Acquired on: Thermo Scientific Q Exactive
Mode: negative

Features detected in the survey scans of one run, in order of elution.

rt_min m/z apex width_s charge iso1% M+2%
14.11 524.937 3.2e5 7 - - -
14.11 227.064 3.2e5 7 - - -
14.11 410.061 2.9e5 6 - - -
14.11 691.013 2.9e5 7 - - -
14.11 236.015 2.8e5 6 - - -
14.11 286.973 2.8e5 9 - - -
14.11 261.059 2.6e5 6 - - -
14.11 125.024 2.6e5 9 - - -
14.11 156.028 2.5e5 12 - - -
14.11 176.983 2.1e5 11 - - -
14.11 282.056 2.0e5 10 - - -
14.11 466.953 1.9e5 6 - - -
14.11 265.074 1.9e5 9 - - -
14.11 204.970 1.9e5 7 - - -
14.11 446.953 1.5e5 6 - - -
14.11 118.975 1.5e5 9 - - -
14.11 464.032 1.5e5 5 - - -
14.11 258.047 1.4e5 5 - - -
14.13 142.996 9.5e5 35 - - -
14.13 500.976 8.2e5 9 - - -
14.13 337.082 8.0e5 7 - - -
14.13 669.032 6.0e5 9 - - -
14.13 359.064 5.7e5 7 - - -
14.13 368.976 4.9e5 12 - - -
14.13 826.106 4.3e5 9 1 33 -
14.13 606.940 3.8e5 7 - - -
14.13 382.030 3.7e5 7 - - -
14.13 432.045 3.7e5 11 - - -
14.13 688.944 3.6e5 5 - - -
14.13 120.020 3.4e5 15 - - -
14.13 415.062 3.0e5 7 - - -
14.13 343.062 2.5e5 5 - - -
14.13 441.066 2.4e5 7 - - -
14.13 384.950 2.1e5 7 - - -
14.13 852.948 2.0e5 4 - - -
14.13 548.956 2.0e5 5 - - -
14.13 166.983 2.0e5 12 - - -
14.13 137.027 1.9e5 15 - - -
14.13 318.018 1.8e5 5 - - -
14.13 514.048 1.7e5 10 - - -
14.13 908.109 1.7e5 7 - - -
14.15 524.994 9.2e5 11 1 9 -
14.15 582.979 8.2e5 9 - - -
14.15 264.016 7.9e5 17 1 21 -
14.15 568.009 7.6e5 31 - - -
14.15 836.976 6.9e5 11 - - -
14.15 530.006 6.1e5 11 - - -
14.15 275.125 4.3e5 5 - - -
14.15 568.984 4.2e5 9 - - -
14.15 606.997 3.5e5 12 - - -
14.15 770.946 3.3e5 5 - - -
14.15 268.041 3.2e5 9 - - -
14.15 350.043 3.2e5 7 - - -
14.15 598.954 2.6e5 8 - - -
14.15 121.040 2.3e5 8 - - -
14.15 250.030 2.3e5 9 - - -
14.15 508.023 2.1e5 8 - - -
14.15 236.999 2.1e5 8 - - -
14.15 696.930 2.0e5 5 - - -
14.15 712.962 2.0e5 7 - - -
14.15 630.959 2.0e5 8 - - -
14.15 364.059 1.7e5 12 - - -
14.15 502.975 1.6e5 6 - - -
14.15 676.963 1.6e5 5 - - -
14.17 487.001 6.3e5 12 - - -
14.17 532.981 5.7e5 12 - - -
14.17 198.975 5.1e5 24 - - -
14.17 450.979 5.0e5 13 - - -
14.17 746.985 3.8e5 11 - - -
14.17 612.009 3.5e5 9 - - -
14.17 623.981 3.5e5 4 - - -
14.17 297.106 3.4e5 5 - - -
14.17 680.956 3.4e5 7 - - -
14.17 319.089 2.6e5 4 - - -
14.17 717.964 2.4e5 3 - - -
14.17 650.985 2.2e5 5 - - -
14.17 494.993 1.8e5 10 - - -
14.17 942.939 1.7e5 7 - - -
14.18 664.982 6.8e5 9 1 14 -
14.18 142.073 3.2e5 8 - - -
14.18 733.013 2.5e5 11 - - -
14.18 364.978 2.4e5 5 - - -
14.18 144.024 2.3e5 11 - - -
14.18 758.965 2.0e5 6 - - -
14.18 203.032 1.9e5 13 - - -
14.18 212.090 1.8e5 10 - - -
14.20 622.990 7.1e5 5 - - -
14.20 289.010 4.7e5 4 - - -
14.20 579.025 3.0e5 7 - - -
14.20 586.974 2.0e5 10 - - -
14.20 828.988 1.8e5 7 - - -
14.20 594.988 1.2e5 11 - - -
14.22 428.022 9.0e5 45 - - -
14.22 122.022 6.7e5 18 - - -
14.22 696.988 6.6e5 11 - - -
14.22 601.008 5.9e5 7 - - -
14.22 614.985 5.7e5 13 - - -
14.22 310.991 5.1e5 6 - - -
14.22 569.006 4.3e5 12 - - -
14.22 918.978 4.2e5 10 - - -
